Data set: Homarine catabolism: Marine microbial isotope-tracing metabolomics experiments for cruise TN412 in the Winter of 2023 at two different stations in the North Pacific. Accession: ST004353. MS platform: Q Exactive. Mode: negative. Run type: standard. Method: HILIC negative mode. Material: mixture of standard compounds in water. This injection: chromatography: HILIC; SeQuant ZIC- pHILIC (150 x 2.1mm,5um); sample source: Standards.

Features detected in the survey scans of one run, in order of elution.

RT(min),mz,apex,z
6.00,257.116,8.7e4,-
6.00,218.068,6.7e4,-
6.00,137.082,6.4e4,-
6.00,234.099,6.4e4,-
6.00,215.068,6.2e4,-
6.00,181.052,5.3e4,-
6.02,151.062,2.4e5,-
6.02,85.040,1.3e5,-
6.02,192.089,1.2e5,-
6.02,93.028,1.2e5,-
6.02,226.073,8.9e4,-
6.02,126.066,8.1e4,-
6.02,226.085,6.9e4,-
6.02,226.110,6.7e4,-
6.02,181.073,6.6e4,-
6.02,144.043,5.9e4,-
6.02,249.090,5.6e4,-
6.04,61.017,3.0e5,-
6.04,134.046,2.2e5,-
6.04,157.012,5.3e4,-
6.04,238.128,5.2e4,-
6.05,61.002,1.6e5,-
6.05,108.032,8.4e4,-
6.05,85.003,8.0e4,-
6.07,120.019,2.1e5,-
6.07,112.059,6.5e4,-
6.07,336.328,5.9e4,-
6.07,178.081,5.7e4,-
6.07,195.067,5.6e4,-
6.08,129.091,9.1e4,-
6.08,293.176,6.0e4,-
6.08,123.038,5.2e4,-
6.10,473.283,6.1e4,-
6.10,208.063,5.4e4,-
6.10,78.918,5.1e4,-
6.11,103.029,8.9e4,-
6.11,202.109,5.5e4,-
6.13,269.116,7.2e4,-
6.13,226.110,5.9e4,-
6.13,256.095,5.5e4,-
